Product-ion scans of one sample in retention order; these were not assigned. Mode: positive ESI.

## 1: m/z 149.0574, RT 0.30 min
mass/charge:
84.038 85.043 101.011 102.051 104.027 105.028 112.037 112.972 127.015 128.015 130.047 131.099 132.100 149.058
rel. int.:
11 2 3 7 2 7 2 2 2 5 13 3 2 100

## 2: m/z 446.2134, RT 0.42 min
mass/charge:
86.091 132.099 183.073 198.071 258.124 289.037 290.125 297.066 298.105 338.097 343.156 345.059 364.094 412.113
rel. int.:
20 100 6 10 10 6 6 8 6 6 7 6 6 7

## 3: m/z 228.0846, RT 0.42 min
mass/charge:
113.027 137.010 140.088 149.057 167.071 177.053 184.061 188.053 209.038 209.055 211.055 220.121 225.057 228.085
rel. int.:
48 38 52 91 68 88 62 43 40 58 42 43 45 100

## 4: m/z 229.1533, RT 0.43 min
mass/charge:
86.056 100.934 113.956 142.072 149.056 174.035 178.056 182.083 184.056 193.924 205.030 211.102 221.028 229.155
rel. int.:
8 6 7 9 21 7 9 6 33 7 6 6 7 100

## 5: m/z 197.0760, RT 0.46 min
mass/charge:
125.123 126.052 137.057 147.028 151.036 152.070 153.047 161.051 174.989 181.017 181.088 181.106 191.021 197.079
rel. int.:
31 100 62 43 78 53 47 47 27 29 37 27 27 51

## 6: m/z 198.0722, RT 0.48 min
mass/charge:
86.009 91.050 105.029 119.042 133.096 145.041 147.041 174.989 179.045 181.044 182.086 191.019 192.024 198.075
rel. int.:
4 5 5 4 4 4 5 4 4 6 4 3 7 100

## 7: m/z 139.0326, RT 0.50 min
mass/charge:
81.029 93.017 95.043 99.943 105.065 111.004 112.006 121.035 122.046 125.035 127.023 139.035
rel. int.:
3 4 5 4 4 5 7 10 5 6 6 100

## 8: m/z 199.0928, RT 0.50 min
mass/charge:
99.041 106.067 108.992 112.083 126.053 137.058 139.033 152.071 154.037 162.051 163.059 170.040 191.018 199.089
rel. int.:
10 9 13 13 42 15 16 16 26 9 10 11 9 100

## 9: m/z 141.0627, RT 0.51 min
mass/charge:
95.007 95.042 98.063 106.942 109.025 113.066 120.040 123.084 125.020 131.884 131.970 141.060
rel. int.:
6 6 7 9 6 34 13 6 11 6 5 100

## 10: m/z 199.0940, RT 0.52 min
mass/charge:
81.030 105.030 113.050 126.051 139.034 154.086 156.065 163.078 168.087 173.012 174.974 184.139 189.001 199.092
rel. int.:
15 14 9 23 9 11 11 9 10 11 9 10 9 100

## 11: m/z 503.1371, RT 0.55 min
mass/charge:
183.027 191.031 225.063 233.079 247.044 255.092 279.042 285.084 330.021 339.006 340.092 341.087 347.044 503.139
rel. int.:
6 6 6 6 7 5 5 6 6 6 6 14 6 100

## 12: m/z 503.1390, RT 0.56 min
mass/charge:
238.020 256.135 267.091 323.075 324.025 325.103 331.004 341.079 344.968 354.936 369.011 421.139 458.891 503.139
rel. int.:
8 6 9 6 7 9 6 31 9 7 9 6 8 100

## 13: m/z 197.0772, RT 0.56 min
mass/charge:
96.986 103.019 128.023 141.066 151.037 154.184 172.950 175.966 178.049 179.075 179.097 180.059 191.019 197.077
rel. int.:
13 7 9 8 35 7 8 7 12 10 7 9 13 100

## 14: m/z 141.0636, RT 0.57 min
mass/charge:
84.039 100.938 109.025 113.060 113.957 128.016 131.970 141.064
rel. int.:
5 8 18 14 5 8 9 100

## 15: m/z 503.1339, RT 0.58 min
mass/charge:
125.053 166.083 272.997 287.112 312.015 325.079 328.138 341.085 353.101 362.949 394.989 428.912 483.141 503.134
rel. int.:
6 6 7 6 11 8 7 21 7 8 7 7 8 100

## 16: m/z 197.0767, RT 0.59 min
mass/charge:
120.039 139.070 141.035 147.039 151.034 154.059 154.951 157.015 163.056 172.973 173.082 178.116 190.951 197.076
rel. int.:
7 7 8 7 7 7 7 9 8 9 9 8 7 100

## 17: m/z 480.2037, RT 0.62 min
mass/charge:
120.081 131.047 165.048 166.083 171.064 207.062 258.975 266.859 285.894 287.111 305.060 318.958 337.107 437.100
rel. int.:
11 10 9 100 8 9 7 10 13 8 9 8 57 8

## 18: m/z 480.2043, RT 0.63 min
mass/charge:
120.078 139.039 157.044 166.084 167.093 259.086 280.057 315.125 337.103 338.113 347.020 367.994 368.991 428.528
rel. int.:
10 8 15 100 13 8 11 9 38 10 11 12 9 8

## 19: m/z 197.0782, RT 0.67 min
mass/charge:
105.021 123.041 134.093 138.054 146.053 147.009 151.037 153.055 178.085 195.046 197.078
rel. int.:
6 6 19 8 11 7 7 10 10 8 100

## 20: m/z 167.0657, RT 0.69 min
mass/charge:
84.956 103.050 105.036 108.040 120.078 121.060 121.079 131.045 162.003 167.065
rel. int.:
6 8 5 4 100 4 8 4 4 48

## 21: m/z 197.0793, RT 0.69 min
mass/charge:
91.046 101.055 111.034 135.996 151.934 153.065 157.997 167.066 172.074 172.946 173.013 179.030 190.965 197.077
rel. int.:
9 6 6 6 4 6 8 10 7 8 6 4 7 100

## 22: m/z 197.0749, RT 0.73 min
mass/charge:
118.115 119.032 135.944 137.058 151.116 155.025 161.092 167.017 167.064 173.017 173.045 178.123 197.077
rel. int.:
6 7 6 7 7 8 7 6 6 8 9 8 100

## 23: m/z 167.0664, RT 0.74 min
mass/charge:
84.955 105.009 105.028 109.025 118.999 125.023 143.039 143.983 167.066
rel. int.:
3 3 18 6 4 5 8 4 100

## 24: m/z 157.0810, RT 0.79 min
mass/charge:
93.018 97.022 97.061 99.040 112.044 124.971 128.015 133.026 133.939 138.027 139.110 141.090 145.010 157.081
rel. int.:
8 20 13 33 10 12 8 9 7 8 8 14 8 100

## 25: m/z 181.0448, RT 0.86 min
mass/charge:
98.981 108.081 113.958 132.035 132.943 139.072 141.955 142.945 158.059 159.967 160.033 163.058 164.025 181.046
rel. int.:
11 8 6 11 8 8 42 8 9 44 8 7 9 100

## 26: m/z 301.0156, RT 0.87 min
mass/charge:
98.090 151.041 155.027 157.084 169.071 186.086 199.217 202.104 219.040 221.059 222.063 223.057 247.031 301.017
rel. int.:
4 9 4 4 4 20 8 5 5 100 11 15 4 26

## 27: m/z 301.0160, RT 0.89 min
mass/charge:
157.090 185.082 186.089 206.028 221.058 222.063 223.020 223.057 282.135 299.149 301.013
rel. int.:
5 7 12 3 100 18 3 15 3 3 20

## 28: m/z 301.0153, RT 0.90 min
mass/charge:
147.111 157.080 179.028 185.083 186.087 198.060 218.055 219.043 221.058 222.063 223.059 299.164 301.013
rel. int.:
3 5 3 8 20 3 4 4 100 21 22 3 23

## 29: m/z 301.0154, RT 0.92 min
mass/charge:
157.082 167.067 185.080 186.088 205.026 219.049 221.058 222.061 223.056 299.108
rel. int.:
7 3 12 18 4 3 100 25 16 4

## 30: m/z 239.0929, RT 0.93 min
mass/charge:
133.081 162.086 165.009 165.091 167.052 175.057 179.020 215.036 222.068 223.051 223.129 224.069 233.929 239.090
rel. int.:
6 7 8 6 7 9 13 6 7 7 7 12 7 100

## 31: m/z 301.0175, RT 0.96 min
mass/charge:
157.080 186.086 187.085 221.057 222.060 223.058 301.016
rel. int.:
11 16 4 100 12 15 17

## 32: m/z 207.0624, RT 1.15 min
mass/charge:
105.029 106.034 107.032 112.024 143.035 145.050 154.959 161.050 161.065 165.995 207.061
rel. int.:
11 6 6 7 4 6 7 4 5 5 100

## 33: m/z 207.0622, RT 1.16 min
mass/charge:
97.060 149.082 164.111 172.062 174.072 179.005 184.965 186.075 197.017 207.062
rel. int.:
4 3 7 5 5 3 4 5 4 100

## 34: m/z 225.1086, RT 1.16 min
mass/charge:
84.071 149.054 154.928 157.010 159.944 167.962 182.972 202.968 206.039 206.082 207.139 208.095 209.151 225.109
rel. int.:
6 6 7 7 5 5 5 5 5 16 5 5 6 100

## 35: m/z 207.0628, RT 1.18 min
mass/charge:
105.030 113.054 142.061 144.965 151.071 153.085 162.086 165.110 178.015 178.998 180.053 189.093 193.086 207.062
rel. int.:
13 4 7 7 6 5 11 6 7 8 9 8 8 100

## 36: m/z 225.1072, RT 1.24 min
mass/charge:
109.061 122.973 141.953 150.956 159.951 161.152 165.121 167.065 172.933 172.962 201.007 206.081 208.101 221.026
rel. int.:
41 43 64 45 39 54 43 84 41 38 39 100 38 41

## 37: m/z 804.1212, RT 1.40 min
mass/charge:
149.050 183.097 184.103 436.938 437.988 489.128 529.819 598.920 606.850 620.074 644.010 647.977 658.081 694.158
rel. int.:
8 100 25 9 10 10 9 9 9 9 18 9 9 12

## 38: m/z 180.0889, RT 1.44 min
mass/charge:
136.065 139.071 143.103 144.061 147.024 151.068 159.979 162.055 162.083 168.055 171.084 172.087 173.057 180.091
rel. int.:
5 7 13 15 5 7 7 6 11 9 100 8 7 92

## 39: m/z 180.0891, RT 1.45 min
mass/charge:
108.050 118.049 125.089 137.039 143.106 159.050 162.079 168.088 171.084 172.092 173.052 174.052 177.053 180.089
rel. int.:
6 4 5 6 9 5 14 6 100 5 5 4 4 80

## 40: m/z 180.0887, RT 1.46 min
mass/charge:
125.090 143.105 157.971 162.079 168.089 171.083 172.086 180.089
rel. int.:
8 4 3 3 3 100 4 75

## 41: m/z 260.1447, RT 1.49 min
mass/charge:
132.100 143.102 155.025 171.083 172.073 180.089 180.148 181.056 181.094 182.081 199.062 217.072 235.083 243.030
rel. int.:
3 25 3 46 3 100 3 4 5 4 12 6 7 6

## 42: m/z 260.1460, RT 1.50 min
mass/charge:
125.091 132.103 143.101 161.125 171.083 180.090 181.054 181.095 189.787 199.066 202.036 217.072 218.997 243.037
rel. int.:
9 6 10 6 63 100 4 6 4 7 4 14 4 4

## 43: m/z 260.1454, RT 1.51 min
mass/charge:
97.097 125.091 143.104 171.083 180.089 181.085 243.024
rel. int.:
4 10 26 34 100 5 6

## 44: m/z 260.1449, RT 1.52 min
mass/charge:
107.082 125.092 143.103 171.083 180.089 181.087 189.097 217.075 243.031
rel. int.:
3 6 20 40 100 3 5 8 5

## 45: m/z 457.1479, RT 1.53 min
mass/charge:
221.080 238.256 243.037 295.051 297.040 297.102 309.333 315.046 316.040 317.034 369.086 373.042 411.055 457.147
rel. int.:
6 6 7 8 71 8 6 100 6 6 7 7 9 8

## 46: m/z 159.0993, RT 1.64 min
mass/charge:
95.081 97.062 111.072 114.063 121.030 125.000 130.998 141.087 143.005 146.958 148.033 153.952 159.097
rel. int.:
10 22 5 8 7 6 6 100 7 5 9 8 18

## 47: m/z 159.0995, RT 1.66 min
mass/charge:
97.056 105.026 106.988 108.036 117.965 118.043 123.076 124.998 128.948 135.938 141.089 141.960 142.112 146.960
rel. int.:
17 5 6 6 6 7 7 6 7 9 100 5 5 8

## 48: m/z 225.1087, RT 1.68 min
mass/charge:
75.029 105.030 149.096 165.055 177.978 187.048 190.960 191.104 195.967 200.976 207.096 209.069 225.109
rel. int.:
9 8 8 9 5 7 9 12 10 5 8 12 100

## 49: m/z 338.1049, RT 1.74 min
mass/charge:
177.049 181.082 183.097 338.110
rel. int.:
4 100 13 98

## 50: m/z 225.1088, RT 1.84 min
mass/charge:
91.047 99.039 137.090 147.059 151.075 167.065 169.952 182.946 187.072 197.113 206.076 207.137 209.155 225.109
rel. int.:
12 6 7 7 6 7 5 7 7 6 8 6 6 100

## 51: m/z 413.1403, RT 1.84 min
mass/charge:
125.069 195.066 196.071 211.102 225.106 237.076 250.090 251.086 255.061 276.022 287.058 299.109 390.033 413.141
rel. int.:
10 9 10 11 28 13 11 26 10 14 9 10 9 100

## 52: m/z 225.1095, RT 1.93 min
mass/charge:
95.043 139.109 140.948 165.080 179.145 182.997 192.040 193.047 207.060 207.099 208.101 223.088 225.110
rel. int.:
4 5 7 5 5 6 5 8 10 5 4 6 100

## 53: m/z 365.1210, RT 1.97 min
mass/charge:
127.038 181.050 181.083 205.083 205.108 206.996 207.101 209.066 211.976 229.995 253.075 269.088 309.059 340.207
rel. int.:
15 13 22 100 23 14 19 14 18 16 15 15 18 16

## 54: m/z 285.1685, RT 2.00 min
mass/charge:
107.082 110.032 153.056 171.107 186.068 237.073 249.114 251.093 260.075 263.062 268.081 274.064 283.158 285.169
rel. int.:
10 8 6 6 7 8 6 6 6 9 6 6 9 100

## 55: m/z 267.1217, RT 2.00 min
mass/charge:
84.956 121.097 125.018 166.975 173.129 179.003 190.997 194.051 203.116 209.085 215.025 249.987 251.119 267.122
rel. int.:
6 10 5 5 4 5 4 4 7 6 4 4 4 100

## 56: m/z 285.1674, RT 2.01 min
mass/charge:
114.063 128.028 149.055 173.105 186.029 192.075 208.062 210.164 229.072 239.035 252.979 267.147 283.117 285.168
rel. int.:
10 11 9 15 11 12 11 10 11 9 9 16 13 100

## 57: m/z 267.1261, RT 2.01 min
mass/charge:
80.045 108.075 118.094 159.041 173.095 176.046 183.998 195.010 210.091 212.090 229.024 231.139 247.147 249.088
rel. int.:
76 59 88 54 51 83 51 61 100 71 51 54 49 59

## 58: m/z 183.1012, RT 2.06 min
mass/charge:
93.067 97.061 99.040 119.076 123.075 125.057 137.093 141.083 147.077 155.102 159.969 165.088 167.104 183.099
rel. int.:
6 9 8 6 20 38 12 9 6 24 6 66 11 100

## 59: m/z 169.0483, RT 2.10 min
mass/charge:
97.091 109.024 109.062 111.041 123.080 124.084 125.093 126.029 141.052 142.063 151.071 153.089 160.054 169.047
rel. int.:
2 7 9 5 3 3 3 11 52 3 6 5 3 100

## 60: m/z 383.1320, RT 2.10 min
mass/charge:
142.971 158.085 183.097 191.065 210.068 223.053 223.092 224.098 225.106 231.151 247.012 274.080 381.211 383.130
rel. int.:
6 5 28 7 5 5 31 11 13 5 5 7 5 100

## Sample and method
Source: Homo sapiens
Acquired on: maXis
Study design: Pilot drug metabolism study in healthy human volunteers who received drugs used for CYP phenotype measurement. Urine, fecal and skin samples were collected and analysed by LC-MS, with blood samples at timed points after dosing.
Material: skin
Clinical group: healthy
Title: DrugMetabolism
Keywords: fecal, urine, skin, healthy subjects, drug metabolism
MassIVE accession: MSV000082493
